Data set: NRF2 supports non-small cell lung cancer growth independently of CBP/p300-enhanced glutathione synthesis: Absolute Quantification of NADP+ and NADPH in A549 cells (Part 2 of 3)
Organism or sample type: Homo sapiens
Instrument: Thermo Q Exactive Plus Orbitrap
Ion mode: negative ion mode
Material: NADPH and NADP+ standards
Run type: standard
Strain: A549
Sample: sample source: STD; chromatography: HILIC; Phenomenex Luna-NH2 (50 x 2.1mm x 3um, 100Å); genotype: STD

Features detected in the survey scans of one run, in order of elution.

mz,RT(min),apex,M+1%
141.023,0.22,4.0e5,-
556.944,0.22,4.2e4,-
157.087,0.23,2.7e4,-
172.081,0.23,5.0e5,-
615.942,0.23,3.2e4,-
94.981,0.24,9.8e5,-
66.011,0.24,2.8e4,-
118.030,0.25,4.8e4,-
336.964,0.25,3.7e4,-
732.984,0.25,3.2e4,-
501.134,0.25,5.0e4,-
154.954,0.25,4.3e4,-
485.312,0.25,3.9e4,-
283.256,0.25,3.0e4,-
642.913,0.25,2.7e4,-
309.171,0.26,5.3e4,-
434.948,0.26,3.8e4,-
577.950,0.26,3.5e4,-
105.020,0.26,2.9e4,-
472.957,0.26,2.7e4,-
396.984,0.26,3.4e4,-
209.155,0.26,2.7e4,-
546.019,0.27,3.5e4,-
235.120,0.27,2.9e4,-
60.993,0.28,4.2e4,-
304.141,0.28,3.5e4,-
196.903,0.28,3.0e4,-
191.035,0.28,2.9e4,-
525.344,0.28,3.4e4,-
385.002,0.28,3.0e4,-
720.949,0.28,2.8e4,-
141.005,0.29,5.1e4,-
216.979,0.29,4.6e4,-
365.032,0.29,3.0e4,-
118.970,0.29,3.6e4,-
551.937,0.29,2.6e4,-
172.096,0.30,4.2e5,-
257.046,0.30,3.6e4,-
257.239,0.30,3.6e4,-
674.941,0.30,3.5e4,-
531.000,0.30,3.3e4,-
73.030,0.30,6.0e5,-
66.012,0.30,3.6e4,-
237.150,0.30,3.4e4,-
217.995,0.30,3.2e4,-
135.973,0.30,2.8e4,-
272.013,0.30,2.6e4,-
76.970,0.31,4.1e5,-
690.971,0.31,3.6e4,-
94.981,0.31,1.0e6,-
157.054,0.31,8.6e4,-
313.931,0.31,3.7e4,-
194.989,0.31,2.9e4,-
202.135,0.31,2.8e4,-
172.100,0.32,1.1e5,-
60.020,0.32,6.9e4,-
169.977,0.32,4.2e4,-
138.020,0.32,3.5e4,-
172.105,0.32,6.5e4,-
150.002,0.32,4.4e4,-
73.030,0.33,5.9e5,-
578.991,0.33,4.1e4,-
732.984,0.33,2.8e4,-
681.297,0.34,7.5e4,47
727.339,0.34,3.4e4,-
137.025,0.34,3.3e4,-
135.021,0.34,2.8e4,-
376.987,0.34,2.8e4,-
159.893,0.34,2.8e4,-
645.966,0.34,2.7e4,-
236.166,0.34,3.0e4,-
695.312,0.35,1.1e6,39
144.976,0.35,3.0e4,-
204.983,0.35,2.8e4,-
172.082,0.35,5.1e5,-
155.002,0.35,2.4e5,-
242.176,0.35,1.8e5,17
533.156,0.35,4.2e4,-
163.040,0.35,3.5e4,-
571.932,0.36,3.8e4,-
191.035,0.36,3.3e4,-
216.955,0.36,2.8e4,-
76.970,0.36,3.7e5,-
234.983,0.36,2.8e4,-
91.022,0.37,6.0e4,-
157.994,0.37,3.9e4,-
61.990,0.38,4.5e4,-
108.007,0.38,3.3e4,-
238.994,0.38,3.3e4,-
274.060,0.38,4.0e4,-
720.950,0.38,3.8e4,-
201.031,0.38,3.7e4,-
62.985,0.38,3.3e4,-
94.030,0.38,3.2e4,-
531.000,0.38,3.1e4,-
141.012,0.39,5.1e5,-
60.993,0.39,5.5e4,-
284.030,0.39,4.9e4,-
203.030,0.39,3.8e4,-
365.032,0.39,3.1e4,-
216.973,0.39,5.1e4,-
373.045,0.40,1.5e5,-
176.997,0.40,7.9e4,-
462.117,0.40,7.2e4,-
155.033,0.40,5.3e4,-
78.966,0.40,5.2e4,-
441.018,0.40,4.2e4,-
375.042,0.40,3.8e4,-
521.172,0.40,3.0e4,-
313.079,0.40,1.1e6,-
371.120,0.40,8.6e5,21
374.245,0.40,7.4e5,24
311.099,0.40,6.7e5,-
76.970,0.40,3.4e5,-
314.078,0.40,2.4e5,-
315.075,0.40,1.8e5,-
442.979,0.40,1.4e5,-
312.099,0.40,1.3e5,-
461.116,0.40,1.2e5,-
457.999,0.40,1.2e5,-
298.046,0.40,1.2e5,-
464.016,0.40,9.0e4,-
217.023,0.40,8.3e4,-
376.997,0.40,8.3e4,-
285.994,0.40,8.1e4,-
638.946,0.40,7.3e4,-
521.138,0.40,5.7e4,-
485.312,0.40,5.5e4,-
383.014,0.40,5.3e4,-
202.993,0.40,4.9e4,-
546.019,0.40,4.7e4,-
396.983,0.40,4.5e4,-
297.047,0.41,5.7e5,-
141.023,0.41,4.5e5,-
434.266,0.41,2.1e5,-
301.077,0.41,1.6e5,-
141.026,0.41,1.2e5,-
524.983,0.41,8.3e4,-
525.344,0.41,5.4e4,-
301.024,0.41,5.3e4,-
361.980,0.41,4.7e4,-
103.040,0.41,3.4e4,-
132.996,0.41,3.0e4,-
141.012,0.41,5.2e5,-
91.022,0.41,1.5e5,-
209.013,0.41,4.9e4,-
261.041,0.41,4.8e4,-
71.041,0.41,3.9e4,-
300.080,0.42,2.9e5,-
155.002,0.42,2.8e5,-
221.049,0.42,1.6e5,-
205.160,0.42,1.4e5,-
373.117,0.42,1.1e5,-
150.009,0.42,7.5e4,-
216.978,0.42,6.6e4,-
192.911,0.42,6.4e4,-
540.002,0.42,5.9e4,-
359.047,0.42,5.4e4,-
226.007,0.42,4.9e4,-
270.975,0.42,4.2e4,-
299.081,0.42,1.6e6,-
285.065,0.42,6.5e5,-
299.025,0.42,2.5e5,-
445.200,0.42,1.7e5,-
532.982,0.42,1.7e5,-
282.066,0.42,1.2e5,-
445.187,0.42,1.1e5,-
250.145,0.42,1.0e5,-
242.039,0.42,8.7e4,-
74.989,0.42,7.2e4,-
166.041,0.42,6.8e4,-
287.062,0.42,6.8e4,-
243.035,0.42,6.1e4,-
295.155,0.42,6.0e4,-
435.270,0.42,5.3e4,-
574.968,0.42,4.2e4,-
149.010,0.43,6.6e5,-
177.077,0.43,1.4e5,-
286.065,0.43,9.4e4,-
321.063,0.43,8.6e4,-
343.170,0.43,7.1e4,-
206.997,0.43,6.2e4,-
421.155,0.43,5.8e4,-
119.035,0.43,5.0e4,-
160.008,0.43,5.0e4,-
526.966,0.43,4.8e4,-
151.007,0.43,4.6e4,-
226.061,0.43,4.5e4,-
157.994,0.43,3.8e4,-
94.981,0.43,1.0e6,-
165.041,0.43,7.9e5,5
76.970,0.43,3.5e5,-
301.060,0.43,5.6e4,-
221.002,0.43,4.9e4,-
330.947,0.43,3.9e4,-
614.985,0.44,7.7e4,-
161.046,0.44,5.3e4,-
216.983,0.44,4.9e4,-
71.014,0.44,4.3e4,-
460.988,0.44,4.2e4,-
186.113,0.44,3.7e4,-
143.072,0.44,3.7e4,-
62.985,0.44,2.8e4,-
300.026,0.44,4.6e4,-
360.017,0.44,4.2e4,-
177.092,0.44,3.7e4,-
480.957,0.44,3.1e4,-
159.066,0.45,4.0e4,-
417.156,0.45,3.9e4,-
157.944,0.45,3.5e4,-
209.045,0.45,3.1e4,-
93.035,0.45,2.8e4,-
94.981,0.45,7.9e5,-
73.030,0.45,5.7e5,-
149.010,0.45,5.0e5,-
254.166,0.45,7.4e4,-
60.020,0.45,6.9e4,-
285.047,0.45,4.4e4,-
167.021,0.45,4.1e4,-
509.022,0.45,3.2e4,-
149.001,0.46,1.4e5,-
99.045,0.46,3.3e4,-
250.112,0.46,2.8e4,-
239.033,0.46,5.2e5,-
202.126,0.46,8.7e4,-
214.988,0.47,5.5e4,-
159.093,0.47,4.3e4,-
477.177,0.47,3.3e4,-
732.984,0.47,3.3e4,-
158.068,0.47,2.7e4,-
184.088,0.47,1.3e5,-
61.021,0.47,9.6e4,-
214.914,0.47,4.2e4,-
196.903,0.47,3.7e4,-
73.030,0.48,5.7e5,-
228.151,0.48,2.4e5,20
301.167,0.48,2.1e5,33
233.155,0.48,1.9e5,-
157.054,0.48,1.2e5,-
227.041,0.48,1.1e5,-
158.073,0.48,1.1e5,-
242.166,0.48,1.0e5,-
224.119,0.48,9.0e4,-
129.046,0.48,8.7e4,-
201.117,0.48,8.6e4,-
215.132,0.48,7.3e4,-
240.036,0.48,4.8e4,-
526.966,0.48,4.4e4,-
604.917,0.48,3.3e4,-
242.149,0.48,2.8e4,-
599.298,0.48,2.8e4,-
173.086,0.49,1.2e6,13
116.929,0.49,6.7e5,-
226.135,0.49,5.0e5,16
268.182,0.49,3.4e5,19
198.104,0.49,3.4e5,13
99.926,0.49,3.2e5,-
186.974,0.49,2.5e5,-
131.062,0.49,2.2e5,9
357.156,0.49,1.4e5,20
145.077,0.49,1.2e5,-
492.991,0.49,1.2e5,-
142.996,0.49,1.0e5,-
212.120,0.49,9.3e4,-
450.980,0.49,7.9e4,-
117.929,0.49,7.1e4,-
237.150,0.49,5.0e4,-
310.902,0.49,4.8e4,-
246.994,0.49,4.7e4,-
287.151,0.49,4.1e4,-
592.938,0.49,3.6e4,-
114.934,0.49,3.4e4,-
155.062,0.49,3.4e4,-
288.909,0.49,3.3e4,-
118.970,0.49,3.2e4,-
277.122,0.49,2.8e4,-
144.976,0.49,2.7e4,-
100.934,0.49,4.9e5,-
235.182,0.49,4.4e5,16
105.046,0.49,3.4e5,-
297.134,0.49,2.5e5,13
157.065,0.49,2.3e5,-
410.987,0.49,1.5e5,-
235.084,0.49,1.3e5,-
130.944,0.49,1.0e5,-
115.921,0.49,9.7e4,-
123.057,0.49,8.1e4,-
208.065,0.49,7.9e4,-
240.151,0.49,6.7e4,-
101.934,0.49,5.6e4,-
252.151,0.49,5.3e4,-
277.130,0.49,4.7e4,-
133.078,0.49,4.6e4,-
336.898,0.49,4.4e4,-
155.049,0.49,4.2e4,-
238.135,0.49,4.0e4,-
202.135,0.49,4.0e4,-
210.062,0.49,3.9e4,-
381.113,0.49,3.8e4,-
211.065,0.49,3.3e4,-
213.056,0.50,7.5e5,-
168.963,0.50,3.3e5,-
157.054,0.50,1.2e5,-
108.997,0.50,6.4e4,-
119.062,0.50,4.4e4,-
125.066,0.50,1.1e5,-
84.951,0.50,4.7e4,-
236.166,0.50,4.3e4,-
76.970,0.51,3.6e5,-
113.022,0.51,1.3e5,-
194.082,0.51,2.0e5,-
214.059,0.51,1.0e5,-
115.030,0.51,6.2e4,-
169.963,0.51,5.1e4,-
209.046,0.51,4.1e4,-
189.008,0.52,6.0e5,6
503.085,0.52,3.7e5,38
155.002,0.52,2.2e5,-
141.983,0.52,6.7e4,-
252.970,0.52,5.9e4,-
390.240,0.52,5.7e4,-
125.043,0.52,5.6e5,6
146.998,0.52,1.3e5,-
274.145,0.52,9.0e4,-
207.046,0.52,5.5e4,-
480.957,0.52,3.9e4,-
330.947,0.52,3.3e4,-
191.035,0.52,3.1e4,-
94.981,0.53,9.6e5,-
202.030,0.53,4.9e4,-
505.064,0.53,4.5e4,-
216.971,0.53,3.7e4,-
365.032,0.53,3.6e4,-
176.984,0.53,3.4e4,-
151.041,0.53,2.7e4,-
172.081,0.53,5.3e5,-
141.012,0.53,4.3e5,-
374.140,0.53,6.8e4,-
150.983,0.53,6.0e4,-
286.104,0.53,3.5e4,-
257.239,0.53,3.3e4,-
577.950,0.53,2.9e4,-
144.025,0.53,2.7e4,-
216.979,0.54,5.7e4,-
124.043,0.54,4.2e4,-
202.993,0.54,2.9e4,-
253.145,0.54,2.7e4,-
211.134,0.54,5.7e4,-
241.171,0.54,3.2e4,-
73.030,0.55,5.8e5,-
305.082,0.55,4.1e5,19
129.031,0.55,4.9e4,-
135.021,0.55,2.7e4,-
183.993,0.55,7.3e5,-
265.996,0.55,1.3e5,-
365.200,0.55,6.0e4,-
161.072,0.55,3.9e4,-
100.946,0.55,3.5e4,-
248.080,0.55,3.2e4,-
492.963,0.55,2.6e4,-
512.331,0.56,4.9e4,-
539.323,0.56,4.1e4,-
494.301,0.56,3.9e4,-
270.975,0.56,3.2e4,-
553.339,0.56,3.1e4,-
141.012,0.56,4.9e5,-
473.282,0.56,7.4e4,-
367.358,0.56,6.0e4,-
376.997,0.56,5.4e4,-
61.021,0.57,1.0e5,-
339.327,0.57,6.1e4,-
404.970,0.57,5.7e4,-
347.999,0.57,5.0e4,-
352.946,0.57,3.3e4,-
431.045,0.58,8.7e4,-
653.302,0.58,6.6e4,-
369.301,0.58,6.2e4,-
363.221,0.58,4.7e4,-
210.008,0.58,4.1e4,-
473.055,0.58,3.6e4,-
313.931,0.58,3.4e4,-
174.112,0.58,2.9e4,-
287.151,0.58,2.8e4,-
94.981,0.58,9.5e5,-
404.150,0.58,7.4e4,-
203.030,0.58,3.8e4,-
71.040,0.58,3.6e4,-
272.013,0.58,3.6e4,-
337.205,0.58,3.4e4,-
181.072,0.59,6.4e4,-
311.296,0.59,3.2e5,27
141.031,0.59,4.2e4,-
172.120,0.59,3.3e4,-
353.201,0.59,3.3e4,-
138.020,0.59,3.2e4,-
272.089,0.60,4.5e4,-
172.066,0.60,4.3e4,-
548.927,0.60,2.8e4,-
339.200,0.60,6.7e5,17
254.091,0.60,7.1e4,-
